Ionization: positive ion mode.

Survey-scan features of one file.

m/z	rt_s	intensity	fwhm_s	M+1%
261.218	610	3.0e1	2	-
415.199	610	2.9e1	6	-
695.392	610	2.5e1	2	-
659.348	611	4.4e1	7	-
354.268	611	3.1e1	4	-
446.235	611	1.7e1	4	-
100.503	612	2.8e1	6	-
158.003	612	1.3e1	5	-
277.211	612	1.4e1	4	-
404.327	613	2.5e1	4	-
130.965	613	4.3e1	24	-
191.179	613	2.0e1	3	-
390.314	614	5.6e1	24	-
346.287	615	6.2e1	4	-
360.309	615	1.5e1	5	-
660.349	616	1.6e1	6	-
156.968	616	1.6e1	3	-
110.016	617	3.5e1	26	-
184.984	617	2.4e1	13	-
659.354	618	4.6e1	8	-
404.328	618	2.0e1	4	-
139.988	619	2.5e1	4	-
492.269	619	1.9e1	8	-
346.292	620	5.1e1	11	-
335.240	620	4.8e1	4	-
111.518	620	2.2e1	19	-
520.272	620	6.8e1	5	-
360.296	620	1.4e1	5	-
130.964	621	4.2e1	50	-
425.286	621	2.7e1	4	-
139.983	621	2.3e1	3	-
382.248	622	3.5e1	5	-
128.948	622	5.1e1	16	-
241.881	622	2.2e1	5	-
660.359	622	1.7e1	5	-
111.980	623	1.8e1	4	-
112.957	623	1.4e1	7	-
696.367	623	1.3e1	4	-
141.958	624	4.1e1	2	-
191.173	624	2.0e1	8	-
346.286	624	4.3e1	7	-
382.260	625	2.9e1	5	-
261.215	625	3.6e1	13	-
700.344	626	7.9e1	18	-
366.138	626	2.9e1	11	-
391.322	626	1.8e1	3	-
732.271	626	1.7e1	3	-
367.138	626	4.1e1	18	-
184.976	627	2.3e1	7	-
492.271	627	1.9e1	3	-
733.281	627	1.3e1	9	-
243.199	627	1.3e1	6	-
335.248	627	7.6e1	13	-
695.399	627	3.2e1	5	-
1032.492	627	1.3e1	4	-
730.273	628	7.8e1	13	-
141.954	628	3.3e1	6	-
241.872	628	2.4e1	6	-
425.279	628	3.3e1	7	-
731.286	629	4.4e1	14	-
143.957	629	2.1e1	7	-
114.965	629	1.3e1	7	-
701.363	630	2.2e1	4	-
368.137	631	2.0e1	7	-
113.011	631	1.6e1	8	-
115.962	631	3.0e1	10	-
376.297	631	2.0e1	8	-
140.988	631	1.3e1	3	-
520.278	632	7.6e1	7	-
139.985	632	3.1e1	7	-
677.354	632	1.9e1	7	-
498.298	632	2.0e1	4	-
425.270	632	1.8e1	5	-
112.518	633	1.2e1	9	-
141.958	633	5.4e1	4	-
390.311	633	4.5e1	6	-
452.237	633	2.0e1	5	-
659.353	634	3.8e1	6	-
367.143	634	3.7e1	4	57
569.233	634	1.3e1	3	-
145.930	634	1.4e1	3	-
367.137	635	3.4e1	5	-
540.291	635	2.4e1	6	-
158.000	635	1.9e1	9	-
695.380	636	2.5e1	8	-
111.515	636	2.3e1	5	-
335.252	636	4.9e1	8	-
113.016	637	1.3e1	8	-
477.262	638	4.6e1	5	-
184.982	638	2.2e1	10	-
382.259	638	1.6e1	3	-
186.957	638	4.9e1	8	-
111.979	638	2.3e1	11	-
425.269	639	2.2e1	3	-
520.276	639	6.8e1	3	-
159.961	639	1.6e1	4	-
113.013	639	1.4e1	9	-
182.962	639	1.3e1	4	-
139.983	640	2.7e1	11	-
381.260	641	2.5e1	4	-
